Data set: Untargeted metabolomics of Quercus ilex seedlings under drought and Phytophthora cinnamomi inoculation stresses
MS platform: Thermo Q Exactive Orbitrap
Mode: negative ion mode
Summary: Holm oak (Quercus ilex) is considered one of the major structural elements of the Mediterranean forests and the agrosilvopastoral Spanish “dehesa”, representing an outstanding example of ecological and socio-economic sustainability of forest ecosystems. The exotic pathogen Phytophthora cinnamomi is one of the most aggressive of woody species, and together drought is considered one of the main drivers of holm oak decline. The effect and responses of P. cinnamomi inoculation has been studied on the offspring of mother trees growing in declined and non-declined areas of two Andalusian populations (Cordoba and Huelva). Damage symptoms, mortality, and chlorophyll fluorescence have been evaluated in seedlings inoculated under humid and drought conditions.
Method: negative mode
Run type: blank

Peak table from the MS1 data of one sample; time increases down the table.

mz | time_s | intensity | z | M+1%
112.980 | 1 | 6.5e5 | - | -
112.979 | 1 | 4.0e5 | - | -
261.851 | 1 | 3.2e5 | - | -
112.977 | 2 | 2.0e5 | - | -
163.941 | 2 | 2.3e5 | - | -
227.913 | 2 | 1.7e5 | - | -
112.420 | 3 | 3.4e5 | - | -
160.935 | 3 | 7.7e5 | - | -
89.024 | 3 | 9.7e5 | - | -
367.816 | 3 | 2.2e5 | - | -
241.882 | 4 | 1.9e5 | - | -
127.003 | 4 | 1.6e5 | - | -
96.966 | 4 | 4.1e5 | - | -
100.933 | 4 | 2.9e6 | - | -
358.819 | 4 | 3.9e5 | - | -
197.895 | 4 | 1.9e5 | - | -
212.911 | 5 | 1.5e6 | - | -
96.972 | 5 | 8.9e5 | - | -
352.853 | 5 | 3.6e5 | - | -
112.418 | 5 | 4.2e5 | - | -
341.850 | 5 | 2.3e5 | - | -
202.907 | 5 | 1.6e5 | - | -
161.045 | 5 | 2.7e6 | - | -
75.009 | 5 | 6.9e5 | - | -
118.927 | 5 | 4.7e5 | - | -
117.929 | 5 | 1.9e6 | - | -
112.982 | 5 | 1.8e6 | - | -
159.939 | 7 | 2.2e5 | - | -
117.929 | 8 | 2.0e6 | - | -
98.974 | 8 | 7.0e5 | - | -
194.906 | 8 | 5.9e5 | - | -
113.556 | 8 | 5.3e5 | - | -
118.927 | 8 | 5.0e5 | - | -
75.009 | 8 | 6.3e5 | - | -
96.966 | 8 | 4.2e5 | - | -
256.874 | 8 | 1.9e5 | - | -
113.556 | 9 | 5.8e5 | - | -
112.419 | 9 | 5.6e5 | - | -
97.423 | 9 | 1.8e5 | - | -
161.045 | 10 | 2.8e6 | - | -
112.982 | 10 | 1.8e6 | - | -
101.024 | 10 | 6.8e5 | - | -
75.009 | 10 | 6.2e5 | - | -
345.834 | 10 | 3.6e5 | - | -
125.024 | 10 | 2.6e6 | - | -
96.960 | 10 | 2.2e6 | - | -
117.929 | 10 | 1.8e6 | - | -
109.029 | 10 | 1.0e6 | - | -
118.927 | 10 | 4.8e5 | - | -
383.832 | 10 | 2.1e5 | - | -
196.895 | 10 | 1.8e6 | - | -
151.040 | 11 | 2.1e6 | - | -
89.024 | 11 | 1.1e6 | - | -
113.558 | 11 | 2.9e5 | - | -
117.929 | 12 | 1.9e6 | - | -
118.927 | 12 | 4.7e5 | - | -
112.999 | 12 | 1.6e5 | - | -
98.974 | 12 | 6.9e5 | - | -
144.923 | 13 | 1.1e6 | - | -
125.024 | 13 | 2.2e6 | - | -
239.897 | 13 | 4.1e5 | - | -
112.994 | 13 | 2.2e5 | - | -
98.974 | 15 | 6.3e5 | - | -
75.009 | 15 | 6.1e5 | - | -
113.557 | 15 | 2.8e5 | - | -
117.929 | 15 | 1.8e6 | - | -
144.923 | 15 | 1.1e6 | - | -
113.556 | 15 | 5.3e5 | - | -
98.974 | 16 | 6.3e5 | - | -
113.555 | 16 | 2.6e5 | - | -
117.929 | 17 | 1.8e6 | - | -
465.794 | 17 | 2.8e5 | - | -
99.926 | 17 | 2.7e5 | - | -
443.812 | 17 | 2.6e5 | - | -
98.956 | 17 | 1.8e5 | - | -
100.934 | 18 | 2.8e6 | - | -
125.024 | 18 | 2.3e6 | - | -
109.029 | 18 | 8.6e5 | - | -
75.009 | 18 | 6.8e5 | - | -
112.419 | 18 | 6.3e5 | - | -
96.519 | 18 | 1.6e5 | - | -
112.947 | 18 | 2.1e5 | - | -
101.024 | 18 | 6.6e5 | - | -
216.854 | 19 | 1.7e5 | - | -
238.913 | 19 | 1.8e5 | - | -
156.925 | 19 | 3.2e5 | - | -
231.863 | 19 | 3.0e5 | - | -
112.421 | 19 | 1.8e5 | - | -
112.418 | 20 | 4.8e5 | - | -
89.024 | 20 | 1.0e6 | - | -
294.871 | 22 | 3.2e5 | - | -
152.904 | 22 | 1.8e5 | - | -
190.928 | 23 | 1.1e6 | - | -
198.895 | 23 | 6.8e5 | - | -
146.938 | 23 | 6.7e5 | - | -
264.882 | 23 | 2.4e5 | - | -
258.916 | 23 | 1.9e5 | - | -
299.919 | 23 | 1.8e5 | - | -
89.024 | 23 | 1.0e6 | - | -
237.897 | 23 | 1.0e6 | - | -
113.557 | 23 | 4.9e5 | - | -
187.942 | 23 | 2.8e5 | - | -
305.885 | 23 | 2.6e5 | - | -
173.926 | 23 | 2.4e5 | - | -
231.884 | 23 | 2.0e5 | - | -
311.851 | 23 | 1.9e5 | - | -
129.936 | 23 | 1.8e5 | - | -
289.869 | 23 | 1.8e5 | - | -
231.931 | 23 | 1.5e6 | - | -
280.926 | 23 | 5.2e5 | - | -
264.910 | 23 | 3.8e5 | - | -
308.926 | 23 | 3.3e5 | - | -
329.866 | 23 | 2.4e5 | - | -
258.944 | 23 | 2.2e5 | - | -
323.900 | 23 | 2.0e5 | - | -
179.892 | 23 | 1.8e5 | - | -
332.897 | 23 | 1.6e5 | - | -
206.973 | 24 | 3.0e6 | 1 | 4
112.982 | 24 | 1.9e6 | - | -
212.939 | 24 | 1.7e6 | - | -
184.944 | 24 | 1.4e6 | - | -
150.983 | 24 | 9.6e5 | - | -
256.955 | 24 | 9.1e5 | - | -
228.960 | 24 | 5.3e5 | - | -
230.949 | 24 | 2.7e5 | - | -
360.898 | 24 | 2.6e5 | - | -
310.915 | 24 | 2.4e5 | - | -
295.905 | 24 | 2.1e5 | - | -
156.949 | 24 | 1.8e5 | - | -
282.920 | 24 | 1.7e5 | - | -
100.934 | 24 | 2.6e6 | - | -
96.966 | 24 | 4.0e5 | - | -
330.908 | 24 | 3.0e5 | - | -
244.910 | 24 | 1.5e5 | - | -
210.950 | 24 | 2.2e6 | 1 | 14
262.921 | 24 | 1.0e6 | 1 | 9
164.944 | 24 | 9.3e5 | 1 | 11
159.979 | 24 | 8.5e5 | 1 | 18
130.984 | 24 | 8.3e5 | 1 | 12
226.966 | 24 | 7.4e5 | - | -
232.932 | 24 | 6.9e5 | - | -
275.906 | 24 | 3.6e5 | - | -
192.939 | 24 | 3.4e5 | - | -
148.950 | 24 | 3.2e5 | - | -
278.937 | 24 | 2.7e5 | - | -
362.875 | 24 | 2.1e5 | - | -
280.941 | 24 | 1.9e5 | - | -
241.913 | 24 | 1.6e5 | - | -
242.943 | 25 | 1.4e6 | - | -
208.917 | 25 | 1.3e6 | - | -
248.909 | 25 | 1.1e6 | - | -
272.899 | 25 | 1.1e6 | - | -
304.914 | 25 | 8.7e5 | - | -
288.936 | 25 | 8.3e5 | - | -
310.880 | 25 | 4.6e5 | - | -
260.888 | 25 | 3.8e5 | - | -
365.884 | 25 | 3.7e5 | - | -
294.902 | 25 | 3.5e5 | - | -
346.886 | 25 | 3.4e5 | - | -
300.881 | 25 | 2.4e5 | - | -
271.899 | 25 | 2.3e5 | - | -
362.888 | 25 | 2.0e5 | - | -
166.924 | 25 | 1.8e5 | - | -
230.909 | 25 | 1.8e5 | - | -
328.894 | 25 | 1.6e5 | - | -
278.899 | 25 | 1.7e6 | - | -
164.927 | 25 | 7.9e5 | - | -
146.961 | 25 | 7.8e5 | - | -
294.915 | 25 | 5.9e5 | - | -
371.850 | 25 | 4.7e5 | - | -
324.870 | 25 | 4.6e5 | - | -
330.870 | 25 | 4.2e5 | - | -
180.922 | 25 | 3.9e5 | - | -
291.884 | 25 | 3.1e5 | - | -
246.886 | 25 | 2.9e5 | - | -
398.857 | 25 | 2.1e5 | - | -
216.899 | 25 | 2.0e5 | - | -
230.955 | 25 | 1.7e5 | - | -
100.934 | 25 | 2.4e6 | - | -
172.958 | 26 | 2.0e6 | - | -
75.009 | 26 | 6.1e5 | - | -
252.924 | 26 | 4.1e5 | - | -
194.906 | 26 | 2.9e5 | - | -
310.902 | 26 | 2.2e5 | - | -
154.947 | 26 | 2.2e5 | - | -
244.961 | 26 | 2.1e5 | - | -
173.957 | 26 | 1.8e5 | - | -
212.989 | 26 | 1.6e5 | - | -
304.928 | 26 | 1.5e5 | - | -
218.963 | 26 | 7.8e5 | - | -
113.556 | 26 | 5.7e5 | - | -
112.419 | 26 | 5.6e5 | - | -
310.931 | 26 | 5.5e5 | - | -
176.962 | 26 | 4.1e5 | - | -
214.934 | 26 | 4.1e5 | - | -
222.915 | 26 | 2.6e5 | - | -
378.918 | 26 | 2.6e5 | - | -
287.038 | 26 | 2.5e5 | - | -
204.957 | 26 | 2.2e5 | - | -
343.905 | 26 | 2.2e5 | - | -
